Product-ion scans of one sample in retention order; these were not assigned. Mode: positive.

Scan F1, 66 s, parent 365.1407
strong (>30%): 365.138
medium (5-30%): 339.184

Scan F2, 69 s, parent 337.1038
strong (>30%): 235.116 311.132

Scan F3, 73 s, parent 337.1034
strong (>30%): 337.104
medium (5-30%): 118.085

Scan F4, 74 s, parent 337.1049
strong (>30%): 337.110
medium (5-30%): 259.179 296.118 309.123 335.101

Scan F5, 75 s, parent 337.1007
strong (>30%): 337.102
medium (5-30%): 160.960

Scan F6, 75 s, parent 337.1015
strong (>30%): 337.101
medium (5-30%): 291.129

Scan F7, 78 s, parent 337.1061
strong (>30%): 286.071 311.052

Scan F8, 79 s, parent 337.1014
strong (>30%): 337.097
medium (5-30%): 162.065 334.678

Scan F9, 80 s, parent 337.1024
strong (>30%): 337.103
medium (5-30%): 337.021 337.061

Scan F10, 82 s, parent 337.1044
strong (>30%): 337.073 337.104

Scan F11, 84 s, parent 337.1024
strong (>30%): 337.102
medium (5-30%): 297.226

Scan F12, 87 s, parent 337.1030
strong (>30%): 337.100
medium (5-30%): 193.047

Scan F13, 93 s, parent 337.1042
strong (>30%): 337.102
medium (5-30%): 289.065

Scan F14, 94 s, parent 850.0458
strong (>30%): 807.985 850.044
medium (5-30%): 319.906 329.968 380.924 439.993 504.779 543.948 656.016 675.950 675.989 808.573 808.921 811.002

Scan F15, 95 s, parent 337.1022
strong (>30%): 337.105

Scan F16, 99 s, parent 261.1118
strong (>30%): 199.098 217.161 233.068 239.172 244.145

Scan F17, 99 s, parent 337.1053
strong (>30%): 337.106
medium (5-30%): 336.993 337.045
weak (<5%): 337.525

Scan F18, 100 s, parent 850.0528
strong (>30%): 807.959 808.006 850.055
medium (5-30%): 173.980 267.910 299.924 320.911 328.970 359.940 413.122 807.865 808.973 809.045 810.000

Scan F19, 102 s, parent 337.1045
strong (>30%): 337.101
medium (5-30%): 181.083 233.170 335.180
weak (<5%): 334.175

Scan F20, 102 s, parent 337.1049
strong (>30%): 337.108

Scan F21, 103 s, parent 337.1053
strong (>30%): 160.028 319.104

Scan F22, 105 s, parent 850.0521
strong (>30%): 807.992 808.975
medium (5-30%): 165.928 303.104 319.929 330.964 357.915 380.909 401.951 563.933 583.942 675.987 808.866 850.055

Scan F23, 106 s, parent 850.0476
strong (>30%): 807.975
medium (5-30%): 250.919 291.096 299.894 299.930 328.963 337.914 337.954 350.968 675.938 675.994 696.943 808.943 809.005

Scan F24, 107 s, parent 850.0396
strong (>30%): 807.990 808.997
medium (5-30%): 175.991 232.965 234.929 234.969 236.947 299.936 321.945 399.091 543.850 675.978 807.891 808.944

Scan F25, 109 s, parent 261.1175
strong (>30%): 176.059 194.940 198.137 227.102 227.157

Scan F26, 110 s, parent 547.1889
strong (>30%): 337.104
medium (5-30%): 184.865 215.094 233.068 233.092 330.127 335.193 336.095 338.051 338.096
weak (<5%): 206.042 338.138 338.417 366.819

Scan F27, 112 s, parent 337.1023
strong (>30%): 337.100
weak (<5%): 233.069

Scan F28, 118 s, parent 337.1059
strong (>30%): 193.079 335.078 335.235

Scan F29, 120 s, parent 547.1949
strong (>30%): 337.083 337.108
medium (5-30%): 180.113 257.023 257.072 257.130 291.078 329.027 337.027 338.099 339.114 365.130
weak (<5%): 243.075 255.107

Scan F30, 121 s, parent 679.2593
strong (>30%): 337.107 365.137
medium (5-30%): 109.037 262.948 338.050 338.099 339.060 339.143 366.127 367.138 468.074 484.925 485.076
weak (<5%): 513.985

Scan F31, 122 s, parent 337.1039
strong (>30%): 337.100
medium (5-30%): 240.134 243.803 335.145

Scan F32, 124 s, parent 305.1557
strong (>30%): 305.152
medium (5-30%): 137.060 282.002 287.127 295.058 303.187

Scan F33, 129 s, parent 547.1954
strong (>30%): 337.102
medium (5-30%): 197.075 233.054 233.082 235.107 261.102 325.167 338.106 339.072 365.098 385.156 389.087 401.142 413.064

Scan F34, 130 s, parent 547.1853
strong (>30%): 337.102 338.108
medium (5-30%): 202.098 229.138 233.030 233.086 239.058 291.073 319.018 337.008 337.063 474.041 535.162 539.136

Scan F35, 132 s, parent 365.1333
strong (>30%): 363.152 365.129
medium (5-30%): 99.046 169.088 177.051 195.113 243.105 267.083 347.148 363.443

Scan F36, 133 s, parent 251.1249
strong (>30%): 251.127
medium (5-30%): 215.126

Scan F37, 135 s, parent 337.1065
strong (>30%): 318.191 319.293

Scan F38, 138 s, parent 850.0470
strong (>30%): 808.002 850.059
medium (5-30%): 225.921 227.873 297.112 317.945 319.926 337.104 505.089 543.946 543.991 563.979 675.989 695.971

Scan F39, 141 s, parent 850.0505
strong (>30%): 808.007
medium (5-30%): 244.937 245.928 287.152 299.924 361.137 431.949 451.955 655.945 675.983 695.968 807.872 809.005 850.057

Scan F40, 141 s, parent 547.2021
strong (>30%): 337.105
medium (5-30%): 139.113 199.088 233.079 259.083 309.132 321.130 331.280 338.099 354.102 359.212 371.141 387.077 401.162

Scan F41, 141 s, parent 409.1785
strong (>30%): 409.178
medium (5-30%): 257.052 329.079 369.170 372.225 389.135

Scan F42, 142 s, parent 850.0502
strong (>30%): 808.005 850.045
medium (5-30%): 258.065 279.201 299.928 321.134 327.122 492.952 543.154 544.149 593.089 676.980 807.944 808.914

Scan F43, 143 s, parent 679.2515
strong (>30%): 337.104 365.129
medium (5-30%): 230.039 241.045 245.163 279.050 319.115 331.181 337.009 337.038 338.111 365.024 366.135 597.960

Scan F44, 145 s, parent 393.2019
strong (>30%): 209.030 209.055 209.081 223.102 253.073 359.164 374.174
medium (5-30%): 187.075 204.106 223.123 244.161 277.199 356.123 370.176

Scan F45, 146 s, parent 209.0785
strong (>30%): 209.075
medium (5-30%): 96.093 149.048 180.112

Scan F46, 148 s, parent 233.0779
strong (>30%): 169.122 181.072 197.110 209.072 215.098
medium (5-30%): 160.900

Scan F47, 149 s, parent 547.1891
strong (>30%): 337.109
medium (5-30%): 127.077 163.071 218.143 233.059 234.076 241.119 259.212 263.081 299.199 301.086 338.060 481.131 499.049

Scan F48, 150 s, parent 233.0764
strong (>30%): 233.074
medium (5-30%): 135.118 199.060

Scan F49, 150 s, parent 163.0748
strong (>30%): 163.074
medium (5-30%): 145.016

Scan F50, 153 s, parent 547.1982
strong (>30%): 337.106 338.107
medium (5-30%): 206.807 232.918 233.065 233.083 235.077 276.121 290.120 336.993 365.132 507.987 526.222 544.258

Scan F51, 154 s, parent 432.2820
strong (>30%): 415.254
medium (5-30%): 133.087 177.109 327.201 416.253
weak (<5%): 133.056 135.100 221.142 233.086 261.109 371.225 372.235 416.214 417.268

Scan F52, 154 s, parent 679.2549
strong (>30%): 337.103 365.132 366.146
medium (5-30%): 213.109 338.114 348.128 365.044 366.107 367.167 369.015 369.139 384.139 511.302 597.962

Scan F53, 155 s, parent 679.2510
strong (>30%): 365.137
medium (5-30%): 243.099 262.896 337.065 337.107 338.086 339.117 366.137 597.942
weak (<5%): 200.083 272.973 297.086 354.196 490.034

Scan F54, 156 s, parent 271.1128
strong (>30%): 121.100 135.082 165.068 184.091 225.128 229.200 237.105 252.116 253.113 255.126 256.072 256.110 269.145

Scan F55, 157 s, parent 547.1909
strong (>30%): 337.102
medium (5-30%): 231.033 233.060 246.962 248.027 291.067 291.119 297.183 299.122 337.041 338.073 338.110 489.117 545.212

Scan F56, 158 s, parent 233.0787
strong (>30%): 233.076
medium (5-30%): 160.107 195.177 215.120 217.058

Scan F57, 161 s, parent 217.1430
strong (>30%): 95.092 151.129 159.077 167.052 173.116 183.098 186.068 189.086 199.093 215.014

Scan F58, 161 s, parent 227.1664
strong (>30%): 99.045 105.027 109.068 127.119 151.096 191.144 209.153
medium (5-30%): 100.046 109.098 111.082 123.119 134.108 169.089 185.040

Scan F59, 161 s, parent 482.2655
strong (>30%): 87.051 145.036 165.062 201.096 230.125 241.141 250.117 257.058 259.085 275.062 328.095 329.091 435.143 475.201

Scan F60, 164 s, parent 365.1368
strong (>30%): 181.050 187.108 225.135 237.020 237.090 252.090 254.098 294.160 319.196 330.248 334.098 363.117 363.176 363.228

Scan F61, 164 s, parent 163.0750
strong (>30%): 163.071
medium (5-30%): 105.073 107.088
weak (<5%): 130.091

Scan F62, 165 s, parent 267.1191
strong (>30%): 160.072 194.129 249.114
medium (5-30%): 95.076 151.114 157.033 158.080 189.094 221.119 223.173 249.024 249.084 251.209 265.124

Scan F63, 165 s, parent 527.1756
strong (>30%): 181.049 525.288
medium (5-30%): 185.078 199.059 525.143
weak (<5%): 133.080 154.065 181.011 182.055 253.060 292.074 313.093 325.083 343.092

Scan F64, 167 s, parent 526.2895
strong (>30%): 181.047 281.123
medium (5-30%): 95.051 153.055 180.958 186.083 267.123 267.155 275.103 289.079 313.094 343.113 373.060 512.273

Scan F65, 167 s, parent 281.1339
strong (>30%): 281.131
medium (5-30%): 99.017 123.118 139.036 140.043 155.107 177.167 181.137 206.092 227.148 245.144 245.171 247.111 265.092

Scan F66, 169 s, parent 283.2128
strong (>30%): 112.090 283.214
medium (5-30%): 112.126 209.119 225.111 247.215 265.151 265.249 281.113
weak (<5%): 141.096 157.127 181.149 266.133 267.204

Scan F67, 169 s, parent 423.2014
strong (>30%): 167.070 168.073 249.112 387.163
medium (5-30%): 163.053 180.971 181.069 181.094 193.089 227.072 233.110 249.076 331.196 405.182

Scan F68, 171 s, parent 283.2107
strong (>30%): 283.214
medium (5-30%): 99.042 112.087 141.058 141.164 165.071 182.054 199.183 225.105 226.118 239.136 240.152 247.098 247.239

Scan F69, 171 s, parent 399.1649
strong (>30%): 233.119 251.124
medium (5-30%): 145.050 151.102 173.097 174.053 193.042 201.096 205.087 221.129 245.122 249.116 252.118 397.222

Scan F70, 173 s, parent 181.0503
strong (>30%): 97.034 119.087 145.108 162.073

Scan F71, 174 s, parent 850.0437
strong (>30%): 807.935 807.999 850.051
medium (5-30%): 181.044 228.912 257.045 345.120 456.215 506.134 563.983 675.968 696.004 809.004 809.988

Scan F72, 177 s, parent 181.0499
strong (>30%): 93.052 114.021 159.968 163.120 169.987

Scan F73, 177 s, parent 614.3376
strong (>30%): 299.140 337.096 365.134 369.216 385.180 614.343
medium (5-30%): 135.079 149.062 181.035 229.042 267.160 301.148 328.214 339.121

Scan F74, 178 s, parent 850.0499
strong (>30%): 807.999 850.047
medium (5-30%): 298.047 299.931 325.190 341.126 348.933 397.065 533.156 543.946 675.980 696.009 808.935 808.993

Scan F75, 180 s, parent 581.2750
strong (>30%): 267.156
medium (5-30%): 167.068 199.970 261.036 268.166 269.098 285.133 293.042 317.067 321.136 337.108 578.220 579.182 579.229

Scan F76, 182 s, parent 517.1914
strong (>30%): 211.094
medium (5-30%): 188.075 211.056 212.076 212.095 222.160 244.190 247.105 267.154 281.144 291.100 335.149 337.106 387.065

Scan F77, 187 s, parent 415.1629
strong (>30%): 263.082 415.164
medium (5-30%): 199.014 209.047 227.062 233.078 239.118 244.150 245.068 246.065 247.089 263.048 333.183 413.155

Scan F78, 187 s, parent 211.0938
strong (>30%): 105.037 149.062 211.094
medium (5-30%): 83.049 106.009 135.129 153.048 193.149 195.100
weak (<5%): 149.036 149.118 165.093 167.060 175.139

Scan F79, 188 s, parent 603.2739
strong (>30%): 415.156
medium (5-30%): 121.059 185.083 207.060 211.096 225.144 255.067 255.091 256.088 263.131 272.157 307.150 367.128 385.155

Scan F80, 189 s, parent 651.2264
strong (>30%): 337.106
medium (5-30%): 307.158 338.106
weak (<5%): 181.046 295.145 323.115 337.026 337.169 339.150 365.146 367.197 406.986 431.687 486.119

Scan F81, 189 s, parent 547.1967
strong (>30%): 337.101
medium (5-30%): 101.071 181.051 213.058 214.138 227.090 263.112 268.121 307.150 313.102 338.105 545.204 545.276 547.190

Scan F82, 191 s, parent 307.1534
strong (>30%): 307.150
medium (5-30%): 185.043 229.096 263.253 272.140 274.204 280.329 283.043 283.131 289.131 290.173 305.088 305.126 305.188

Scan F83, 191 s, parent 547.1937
strong (>30%): 337.106 338.113
medium (5-30%): 149.059 181.031 182.044 233.076 235.111 249.094 293.104 307.110 307.144 337.032 337.066 347.148

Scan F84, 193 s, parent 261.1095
strong (>30%): 83.957 130.075 173.100 189.108 227.166 243.157 244.165 245.147
medium (5-30%): 218.145

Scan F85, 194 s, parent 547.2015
strong (>30%): 337.101 338.098
medium (5-30%): 181.049 217.056 230.075 231.051 233.089 240.118 279.154 330.159 335.181 336.954 337.023 529.113

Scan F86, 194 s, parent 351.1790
strong (>30%): 351.179
medium (5-30%): 99.043 194.095 195.100 219.161 233.139 235.134 252.066 253.093 273.028 273.170 288.199 312.126 333.174

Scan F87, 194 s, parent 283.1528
strong (>30%): 283.150
medium (5-30%): 121.101 143.064 153.132 168.138 177.170 183.097 192.112 198.188 205.124 217.084 221.193 247.241 266.247

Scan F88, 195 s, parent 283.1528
strong (>30%): 97.075 99.123 127.043 147.097 193.161 194.092 195.102 196.179 217.175 229.031 247.242 265.234 267.180 281.176

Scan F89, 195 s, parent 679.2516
strong (>30%): 337.105 365.137
medium (5-30%): 159.077 325.194 334.115 335.185 338.086 338.113 339.129 352.186 365.061 365.197 366.150 367.171

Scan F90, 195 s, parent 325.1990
strong (>30%): 107.092 109.067 167.138 181.049 182.091 301.022 301.067 308.183 323.178
medium (5-30%): 165.071 179.073 179.109 209.117 271.114

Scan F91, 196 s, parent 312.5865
strong (>30%): 105.035 149.060
medium (5-30%): 127.084 139.061 149.031 167.065 170.102 197.116 203.098 207.105 283.032 285.039 287.017 297.226

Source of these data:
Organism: Homo sapiens
Acquired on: maXis
Study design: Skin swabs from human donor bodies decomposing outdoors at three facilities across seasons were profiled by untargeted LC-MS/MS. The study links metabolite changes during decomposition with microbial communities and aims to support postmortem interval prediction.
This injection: material: skin swab; treatment: decomposition of donor body outdoors; method: reverse phase C18, positive ESI, maXis II; extract: 80% methanol; clinical group: deceased
Title: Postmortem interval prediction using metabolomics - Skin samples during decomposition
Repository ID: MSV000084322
